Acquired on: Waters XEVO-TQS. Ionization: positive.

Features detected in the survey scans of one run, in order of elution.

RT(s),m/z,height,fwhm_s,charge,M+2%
411,238.815,3.0e6,16,-,-
411,139.223,2.9e6,15,-,-
411,272.610,2.7e6,12,-,-
411,224.478,2.5e6,5,-,-
411,228.830,2.4e6,15,-,-
411,102.868,2.3e6,10,-,-
411,134.679,2.2e6,10,-,-
412,128.022,3.4e6,14,-,-
412,194.588,2.9e6,9,-,-
412,239.071,2.9e6,7,-,-
412,142.615,2.7e6,11,-,-
412,60.433,2.7e6,22,-,-
413,175.770,3.1e6,6,-,-
413,176.154,2.9e6,10,-,-
413,147.800,2.5e6,13,-,-
414,75.346,3.6e6,34,-,-
414,150.296,3.2e6,19,-,-
414,132.631,3.1e6,21,-,-
414,176.410,2.9e6,5,-,-
414,121.878,2.8e6,10,-,-
414,181.275,2.7e6,20,-,-
415,228.766,2.8e6,5,-,-
415,228.958,2.4e6,8,-,-
415,88.851,2.3e6,20,-,-
416,194.780,3.7e6,25,-,-
416,147.416,2.4e6,9,-,-
417,189.915,3.7e6,45,-,-
417,194.972,3.3e6,88,-,-
417,195.036,3.2e6,26,-,-
417,61.265,3.1e6,13,-,-
417,130.198,2.5e6,11,-,-
418,142.935,3.6e6,10,-,-
418,175.386,3.4e6,9,-,-
418,161.433,2.7e6,6,-,-
418,164.441,2.0e6,11,-,-
419,103.124,3.0e6,16,-,-
419,132.759,3.0e6,15,-,-
419,191.451,2.6e6,11,-,-
419,121.302,2.1e6,7,-,-
420,190.107,3.6e6,104,-,-
420,194.588,3.3e6,6,-,-
420,207.005,2.9e6,14,-,-
420,190.299,2.9e6,34,-,-
420,119.510,2.8e6,7,-,-
421,132.695,2.9e6,32,-,-
422,149.336,3.6e6,21,-,-
422,256.865,3.5e6,13,-,-
422,206.941,3.3e6,12,-,-
422,161.305,3.2e6,9,-,-
422,132.567,3.2e6,22,-,-
422,120.406,3.0e6,23,-,-
422,143.063,2.7e6,14,-,-
422,124.822,2.5e6,11,-,-
423,175.706,2.9e6,16,-,-
423,256.609,2.8e6,5,-,-
423,130.134,2.7e6,25,-,-
423,129.750,2.5e6,15,-,-
423,257.057,2.3e6,8,-,-
424,173.338,3.4e6,53,-,-
424,164.377,3.2e6,21,-,-
424,125.014,2.5e6,10,-,-
424,217.437,2.2e6,6,-,-
425,138.391,3.5e6,7,-,-
425,191.643,3.5e6,22,-,-
425,177.306,2.9e6,27,-,-
425,288.931,2.4e6,10,-,-
426,176.026,3.4e6,12,-,-
426,442.159,2.4e6,7,-,-
426,102.868,2.4e6,8,-,-
427,190.043,3.3e6,19,-,-
427,175.770,2.9e6,8,-,-
427,189.595,2.9e6,41,-,-
428,300.580,2.7e6,6,-,-
428,189.531,2.7e6,7,-,-
428,206.685,2.3e6,12,-,-
429,216.477,3.6e6,39,-,-
429,142.871,3.4e6,17,-,-
430,238.943,3.1e6,7,-,-
430,129.814,2.9e6,15,-,-
430,194.716,2.9e6,32,-,-
431,288.995,3.4e6,9,-,-
431,288.419,3.3e6,11,-,-
431,122.070,3.3e6,11,-,-
431,189.467,2.9e6,21,-,-
431,405.548,2.2e6,11,-,-
433,175.322,3.6e6,6,-,-
433,256.673,3.6e6,15,-,-
433,256.801,3.5e6,6,-,-
433,172.570,3.1e6,18,-,-
433,132.951,3.0e6,20,-,-
433,206.877,2.9e6,22,-,-
433,272.802,2.8e6,9,-,-
433,300.836,2.7e6,7,-,-
433,121.622,2.4e6,7,-,-
434,300.900,3.5e6,14,-,-
434,342.951,3.0e6,5,-,-
434,206.813,3.0e6,10,-,-
434,387.691,2.9e6,5,-,-
434,143.127,2.8e6,22,-,-
434,388.011,2.6e6,14,-,-
434,386.539,2.2e6,11,-,-
435,121.750,3.0e6,17,-,-
435,121.814,3.0e6,8,-,-
435,256.609,2.8e6,7,-,-
435,127.830,2.3e6,8,-,-
436,387.883,3.5e6,9,-,-
436,222.558,3.5e6,13,-,-
436,137.751,3.1e6,13,-,-
436,129.942,2.9e6,15,-,-
437,194.780,2.9e6,5,-,-
437,129.750,2.8e6,8,-,-
437,256.545,2.8e6,6,-,-
437,195.228,2.7e6,5,-,-
437,130.198,2.3e6,9,-,-
438,189.723,3.6e6,19,-,-
438,130.262,2.9e6,12,-,-
438,178.010,2.8e6,10,-,-
438,190.171,2.6e6,9,-,-
439,149.464,3.5e6,22,-,-
440,132.887,3.5e6,33,-,-
442,226.654,3.2e6,10,-,-
443,99.284,3.7e6,7,-,-
443,405.612,3.6e6,16,-,-
443,142.679,3.4e6,5,-,-
443,327.334,3.4e6,8,-,-
443,288.803,3.2e6,7,-,-
443,176.026,3.2e6,6,-,-
443,175.962,3.0e6,12,-,-
443,262.689,2.7e6,14,-,-
444,349.032,3.7e6,10,-,-
444,300.772,3.6e6,22,-,-
444,253.024,3.5e6,6,-,-
444,250.400,3.5e6,9,-,-
444,173.530,3.3e6,5,-,-
444,189.531,3.2e6,9,-,-
444,252.960,2.9e6,8,-,-
444,329.382,2.8e6,7,-,-
444,253.088,2.7e6,7,-,-
445,330.278,3.6e6,5,-,-
445,132.759,3.6e6,13,-,-
445,288.611,3.1e6,13,-,-
445,194.908,3.0e6,5,-,-
445,388.203,2.9e6,10,-,-
446,252.576,3.7e6,7,-,-
446,98.324,3.6e6,12,-,-
446,252.768,3.5e6,9,-,-
446,387.755,3.4e6,22,-,-
446,173.210,3.1e6,13,-,-
446,60.433,2.4e6,11,-,-
447,300.708,2.9e6,13,-,-
448,129.878,3.1e6,36,-,-
448,252.896,2.8e6,6,-,-
449,190.171,3.7e6,7,-,-
449,226.526,2.9e6,9,-,-
449,139.223,2.9e6,8,-,-
450,132.887,3.0e6,7,-,-
450,292.963,2.6e6,6,-,-
451,300.836,3.7e6,7,-,-
451,194.780,3.3e6,8,-,-
452,75.346,2.8e6,11,-,-
453,173.338,3.5e6,9,-,-
454,227.230,3.4e6,16,-,-
455,241.439,3.3e6,9,-,-
455,119.510,3.2e6,15,-,-
455,172.698,2.8e6,5,-,-
456,221.342,3.4e6,4,-,-
456,257.057,3.3e6,10,-,-
456,191.643,2.8e6,9,-,-
457,256.801,3.7e6,13,-,-
457,223.134,3.6e6,13,-,-
457,190.043,3.3e6,34,-,-
457,173.210,3.3e6,8,-,-
457,241.503,3.3e6,4,-,-
457,174.042,3.1e6,5,-,-
457,242.079,2.8e6,8,-,-
458,256.993,3.2e6,4,-,-
458,216.477,2.9e6,14,-,-
458,120.406,2.3e6,8,-,-
459,173.274,3.0e6,14,-,-
460,268.129,3.1e6,4,-,-
460,194.588,2.4e6,5,-,-
461,132.759,2.8e6,5,-,-
461,217.245,2.7e6,8,-,-
462,147.992,3.6e6,11,-,-
462,300.836,3.0e6,16,-,-
462,328.358,2.9e6,6,-,-
463,288.931,3.3e6,11,-,-
463,256.929,3.3e6,20,-,-
463,191.387,3.2e6,7,-,-
463,247.072,3.1e6,13,-,-
463,142.743,2.7e6,6,-,-
464,194.780,3.7e6,10,-,-
465,192.155,3.4e6,4,-,-
466,130.134,3.0e6,9,-,-
466,122.006,2.9e6,13,-,-
467,226.590,3.5e6,11,-,-
467,191.963,3.5e6,16,-,-
468,195.100,3.6e6,20,-,-
468,246.944,3.1e6,15,-,-
468,173.466,2.9e6,13,-,-
470,121.238,3.7e6,20,-,-
470,129.814,2.7e6,9,-,-
471,388.523,3.0e6,9,-,-
471,129.878,2.7e6,5,-,-
472,247.008,3.7e6,5,-,-
472,287.651,3.2e6,11,-,-
472,288.675,2.6e6,7,-,-
473,173.210,3.6e6,16,-,-
473,189.851,3.3e6,15,-,-
473,180.378,3.1e6,6,-,-
474,216.541,3.6e6,10,-,-
475,300.772,3.6e6,12,-,-
475,256.673,3.2e6,14,-,-
475,326.630,3.0e6,4,-,-
476,172.762,3.7e6,15,-,-
476,223.326,3.4e6,24,-,-
476,288.867,3.4e6,18,-,-
476,406.509,3.2e6,10,-,-
477,192.027,3.4e6,32,-,-
478,297.060,3.7e6,21,-,-
478,301.028,3.7e6,27,-,-
478,150.296,3.1e6,14,-,-
478,272.546,2.9e6,9,-,-
479,327.014,3.6e6,12,-,-
479,189.787,3.3e6,12,-,-
479,139.351,3.3e6,11,-,-
479,129.750,3.3e6,9,-,-
479,227.678,3.1e6,5,-,-
479,326.502,2.8e6,8,-,-
480,223.390,3.4e6,7,-,-
480,191.899,3.4e6,33,-,-
480,119.510,3.4e6,28,-,-
480,225.054,3.1e6,11,-,-
480,289.123,3.1e6,7,-,-
480,296.484,3.1e6,11,-,-
480,124.758,2.9e6,9,-,-
481,224.798,3.2e6,12,-,-
482,191.771,3.7e6,6,-,-
482,173.722,3.5e6,15,-,-
482,227.358,3.1e6,9,-,-
483,174.042,3.2e6,18,-,-
483,228.958,3.1e6,21,-,-
483,219.742,2.9e6,7,-,-
483,149.336,2.7e6,5,-,-
484,132.823,3.5e6,15,-,-
484,130.070,3.4e6,10,-,-
484,191.579,3.2e6,8,-,-
485,228.382,3.1e6,11,-,-
486,227.230,3.6e6,11,-,-
486,189.723,3.6e6,8,-,-
486,189.915,3.5e6,12,-,-
486,288.739,3.4e6,20,-,-
486,288.675,3.3e6,9,-,-
486,175.898,2.9e6,14,-,-
487,334.823,3.4e6,7,-,-
487,256.801,3.1e6,11,-,-
487,147.992,2.9e6,8,-,-
488,90.515,3.3e6,14,-,-
488,195.100,3.3e6,11,-,-
489,181.339,3.3e6,7,-,-
489,279.394,2.6e6,7,-,-
490,172.890,3.5e6,45,-,-
490,335.015,3.5e6,10,-,-
491,61.265,3.6e6,10,-,-
491,406.445,3.2e6,7,-,-
491,326.566,2.8e6,18,-,-
492,241.119,3.7e6,9,-,-
492,326.694,3.6e6,12,-,-
492,288.547,3.4e6,44,-,-
492,194.780,3.3e6,7,-,-
492,119.446,3.2e6,6,-,-
492,207.005,3.0e6,8,-,-
492,239.135,2.7e6,6,-,-
494,142.679,3.2e6,9,-,-
495,102.996,3.3e6,27,-,-
495,129.814,3.2e6,15,-,-
495,103.124,3.2e6,14,-,-
495,130.070,3.1e6,10,-,-
496,312.485,3.6e6,22,-,-
496,288.611,3.5e6,38,-,-
496,189.595,3.5e6,24,-,-
496,272.930,3.0e6,8,-,-
496,139.735,2.9e6,11,-,-
496,288.995,2.5e6,19,-,-
497,173.210,3.1e6,11,-,-
497,129.878,3.1e6,11,-,-
497,175.386,2.7e6,7,-,-
498,102.932,3.5e6,6,-,-
498,75.346,2.6e6,16,-,-
499,335.079,3.0e6,18,-,-
499,300.708,3.0e6,8,-,-
499,116.757,2.7e6,7,-,-
500,138.391,3.4e6,7,-,-
500,289.123,3.1e6,10,-,-
500,287.971,2.8e6,8,-,-
501,272.802,3.3e6,44,-,-
501,190.107,3.2e6,21,-,-
501,129.942,3.1e6,7,-,-
501,228.894,2.9e6,13,-,-
501,190.235,2.7e6,16,-,-
502,239.071,3.1e6,9,-,-
502,195.100,3.1e6,13,-,-
502,207.133,2.6e6,15,-,-
503,226.590,3.6e6,38,-,-
503,256.865,3.5e6,22,-,-
503,228.958,3.3e6,8,-,-
503,219.486,2.4e6,13,-,-
503,261.025,2.4e6,6,-,-
503,272.866,2.1e6,6,-,-
504,175.642,2.5e6,9,-,-
504,177.882,2.2e6,7,-,-
505,190.171,3.6e6,81,-,-
505,256.609,3.0e6,12,-,-
505,172.762,3.0e6,7,-,-
505,120.406,2.6e6,14,-,-
505,137.815,2.6e6,20,-,-
506,129.558,3.1e6,15,-,-
506,176.026,3.1e6,8,-,-
506,147.928,2.9e6,5,-,-
506,147.864,2.6e6,9,-,-
507,173.466,3.6e6,54,-,-
507,194.972,3.5e6,24,-,-
507,143.063,3.5e6,13,-,-
507,195.164,3.1e6,18,-,-
507,130.198,3.0e6,9,-,-
507,142.999,2.7e6,11,-,-
507,219.870,2.1e6,8,-,-
508,192.155,3.7e6,24,-,-
508,174.170,3.5e6,34,-,-
508,217.181,3.1e6,9,-,-
508,172.954,3.0e6,14,-,-
508,142.551,2.9e6,11,-,-
508,177.306,2.6e6,12,-,-
509,172.826,3.7e6,54,-,-
509,122.070,3.6e6,16,-,-
509,256.673,3.5e6,48,-,-
509,194.908,3.2e6,36,-,-
509,176.090,3.2e6,17,-,-
509,129.622,3.2e6,25,-,-
509,132.759,2.9e6,6,-,-
509,300.900,2.9e6,12,-,-
509,142.743,2.3e6,7,-,-
509,147.608,2.3e6,19,-,-
510,119.510,3.6e6,20,-,-
510,257.057,2.8e6,26,-,-
510,228.702,2.4e6,23,-,-
511,121.750,2.7e6,5,-,-
511,121.878,2.4e6,17,-,-
512,256.417,3.5e6,30,-,-
512,216.541,3.3e6,29,-,-
512,206.877,3.1e6,9,-,-
512,142.871,3.1e6,20,-,-
512,132.823,2.6e6,15,-,-
512,192.987,2.4e6,5,-,-
512,300.708,2.3e6,8,-,-
512,117.013,2.3e6,8,-,-
512,161.817,2.2e6,10,-,-
512,192.731,2.0e6,6,-,-
513,147.352,3.5e6,42,-,-
513,256.545,3.5e6,53,-,-
513,288.803,3.0e6,64,-,-
513,124.630,2.7e6,9,-,-
513,256.481,2.6e6,22,-,-
513,116.885,2.4e6,9,-,-
513,388.139,2.4e6,7,-,-
514,192.219,2.8e6,24,-,-
514,226.526,2.8e6,12,-,-
514,216.477,2.5e6,6,-,-
515,272.866,3.3e6,12,-,-
515,218.397,2.7e6,14,-,-
516,130.262,3.5e6,28,-,-
516,137.879,3.3e6,21,-,-
516,88.915,3.0e6,11,-,-
516,89.043,2.9e6,11,-,-
516,191.579,2.9e6,21,-,-
516,228.510,2.2e6,10,-,-
517,133.079,3.1e6,42,-,-
518,194.972,3.1e6,14,-,-
518,103.124,2.9e6,6,-,-
518,149.336,2.9e6,10,-,-
519,137.943,3.4e6,30,-,-
519,173.146,3.1e6,6,-,-
519,189.531,3.0e6,79,-,-
519,129.814,3.0e6,12,-,-
519,143.127,2.6e6,15,-,-
519,124.694,2.0e6,9,-,-
520,148.312,3.7e6,30,-,-
520,125.078,3.3e6,9,-,-
520,226.782,3.2e6,23,-,-
520,142.679,3.1e6,15,-,-
520,184.027,2.7e6,9,-,-
520,130.134,2.5e6,40,-,-
520,147.992,2.4e6,19,-,-
520,134.871,2.4e6,16,-,-
520,88.595,2.1e6,10,-,-
520,119.446,1.8e6,9,-,-
521,102.740,3.1e6,8,-,-
521,164.825,2.6e6,7,-,-
521,178.970,2.6e6,12,-,-
522,192.155,3.3e6,13,-,-
